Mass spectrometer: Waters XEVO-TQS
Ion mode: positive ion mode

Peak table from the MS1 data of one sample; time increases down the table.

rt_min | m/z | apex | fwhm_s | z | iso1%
10.92 | 319.093 | 7.2e5 | 32 | - | -
10.97 | 358.650 | 2.5e6 | 177 | - | -
10.97 | 564.309 | 1.2e6 | 25 | - | -
10.97 | 432.132 | 9.5e5 | 38 | - | -
10.97 | 456.519 | 8.6e5 | 44 | - | -
10.97 | 490.508 | 7.9e5 | 38 | - | -
11.02 | 563.989 | 8.8e5 | 38 | - | -
11.02 | 359.675 | 8.6e5 | 47 | - | -
11.02 | 279.152 | 7.5e5 | 82 | - | -
11.08 | 230.634 | 3.3e6 | 212 | - | -
11.08 | 429.892 | 2.0e6 | 142 | - | -
11.08 | 572.054 | 1.5e6 | 41 | - | -
11.08 | 528.016 | 1.5e6 | 133 | - | -
11.08 | 386.174 | 1.2e6 | 28 | - | -
11.08 | 528.080 | 1.2e6 | 120 | - | -
11.08 | 423.043 | 1.1e6 | 47 | - | -
11.08 | 501.965 | 8.5e5 | 16 | - | -
11.08 | 563.925 | 8.3e5 | 28 | - | -
11.08 | 466.696 | 6.8e5 | 25 | - | -
11.13 | 358.971 | 2.9e6 | 38 | - | -
11.13 | 191.077 | 1.5e6 | 38 | - | -
11.13 | 527.952 | 1.5e6 | 168 | - | -
11.13 | 166.498 | 1.3e6 | 79 | - | -
11.13 | 493.324 | 1.1e6 | 32 | - | -
11.13 | 501.517 | 1.0e6 | 41 | - | -
11.13 | 394.431 | 9.1e5 | 25 | - | -
11.18 | 358.842 | 2.4e6 | 32 | - | -
11.18 | 465.480 | 1.7e6 | 82 | - | -
11.18 | 396.031 | 1.3e6 | 57 | - | -
11.18 | 490.444 | 1.3e6 | 28 | - | -
11.18 | 490.187 | 1.2e6 | 32 | - | -
11.23 | 358.906 | 3.1e6 | 22 | - | -
11.23 | 148.575 | 2.3e6 | 19 | - | -
11.23 | 501.325 | 8.1e5 | 38 | - | -
11.29 | 527.760 | 1.6e6 | 60 | - | -
11.29 | 190.757 | 1.0e6 | 79 | - | -
11.34 | 166.754 | 2.3e6 | 22 | - | -
11.34 | 500.813 | 1.4e6 | 164 | - | -
11.34 | 501.261 | 1.3e6 | 89 | - | -
11.34 | 456.583 | 1.2e6 | 51 | - | -
